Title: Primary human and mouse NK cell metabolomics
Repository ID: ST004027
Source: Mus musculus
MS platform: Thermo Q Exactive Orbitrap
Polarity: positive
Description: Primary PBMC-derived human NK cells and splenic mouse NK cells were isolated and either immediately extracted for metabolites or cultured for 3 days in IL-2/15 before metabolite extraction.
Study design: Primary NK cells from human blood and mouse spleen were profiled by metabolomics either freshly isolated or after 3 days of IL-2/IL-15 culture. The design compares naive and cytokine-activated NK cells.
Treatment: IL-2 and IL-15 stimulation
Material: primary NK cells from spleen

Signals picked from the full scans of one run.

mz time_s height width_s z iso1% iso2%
222.149 189 3.6e3 78 - - -
129.091 189 3.1e3 25 - - -
269.174 189 3.1e3 21 - - -
148.097 191 1.5e4 27 - - -
163.087 191 4.1e3 32 - - -
171.110 191 4.0e3 12 - - -
269.222 191 3.5e3 34 - - -
276.180 191 3.2e3 50 - - -
213.131 191 3.2e3 21 - - -
267.159 194 3.9e3 21 - - -
131.107 194 3.4e3 9 - - -
300.180 194 3.3e3 37 - - -
248.149 194 2.9e3 13 - - -
209.154 196 4.3e3 103 - - -
333.168 196 4.0e3 41 - - -
258.156 196 3.9e3 25 - - -
425.178 196 3.6e3 21 - - -
280.121 196 3.2e3 25 - - -
181.097 196 3.1e3 62 - - -
89.060 198 3.6e3 30 - - -
232.154 200 9.2e3 66 - - -
82.049 200 3.7e3 85 - - -
134.081 202 1.1e4 23 - - -
256.263 202 8.8e3 30 - - -
150.027 202 4.0e3 27 - - -
86.061 202 4.0e3 37 - - -
370.233 202 3.8e3 41 - - -
430.200 202 3.4e3 27 - - -
256.300 205 9.3e3 55 - - -
171.142 205 5.0e3 9 - - -
153.102 205 4.1e3 53 - - -
158.096 205 3.0e3 27 - - -
290.268 205 2.9e3 21 - - -
167.154 207 1.0e4 212 - - -
168.150 207 8.8e3 201 - - -
177.055 207 4.0e3 89 - - -
156.150 207 3.5e3 27 - - -
393.290 207 3.5e3 34 - - -
358.201 207 3.5e3 16 - - -
340.393 207 3.5e3 69 - - -
135.080 207 3.0e3 16 - - -
196.170 207 2.9e3 14 - - -
210.079 209 9.0e3 46 - - -
172.146 209 5.5e3 32 - - -
255.195 209 4.2e3 64 - - -
538.162 209 3.7e3 41 - - -
212.112 212 4.4e3 14 - - -
363.191 212 3.5e3 75 - - -
448.211 212 3.3e3 30 - - -
140.126 214 5.8e3 185 - - -
283.165 214 3.2e3 71 - - -
226.180 214 3.0e3 23 - - -
129.139 214 2.8e3 18 - - -
113.060 216 3.7e3 62 - - -
163.087 216 3.6e3 62 - - -
73.065 216 3.4e3 53 - - -
262.193 216 2.8e3 13 - - -
212.081 219 7.9e3 11 - - -
183.149 219 3.7e3 55 - - -
253.143 219 3.7e3 57 - - -
388.342 219 3.0e3 34 - - -
194.997 219 2.9e3 23 - - -
308.197 219 2.7e3 11 - - -
121.040 221 1.5e4 27 - - -
237.148 221 6.4e3 206 - - -
182.118 221 4.9e3 314 - - -
332.206 221 2.9e3 37 - - -
164.118 221 2.4e3 23 - - -
178.986 223 5.6e3 197 - - -
252.144 223 3.2e3 16 - - -
173.092 223 3.2e3 39 - - -
128.107 223 3.0e3 30 - - -
192.167 223 2.8e3 39 - - -
225.112 223 2.6e3 20 - - -
331.201 225 3.7e3 14 - - -
87.092 225 3.7e3 30 - - -
388.253 225 3.6e3 41 - - -
91.095 225 3.1e3 11 - - -
255.232 225 2.9e3 18 - - -
306.191 225 2.5e3 9 - - -
150.112 228 1.1e4 16 - - -
121.089 228 3.6e3 32 - - -
127.076 228 3.3e3 18 - - -
685.202 228 3.1e3 23 - - -
258.206 228 3.0e3 55 - - -
328.202 230 6.3e3 199 - - -
183.138 230 4.4e3 89 - - -
787.602 230 4.3e3 23 - - -
294.133 230 2.9e3 27 - - -
227.091 230 2.9e3 18 - - -
259.154 230 2.7e3 16 - - -
255.159 232 5.5e3 243 - - -
153.074 232 4.8e3 14 - - -
200.164 232 3.3e3 57 - - -
276.180 232 3.2e3 41 - - -
227.164 232 2.8e3 14 - - -
272.258 234 3.6e3 48 - - -
131.107 234 3.2e3 23 - - -
238.143 234 3.1e3 34 - - -
169.170 234 2.9e3 25 - - -
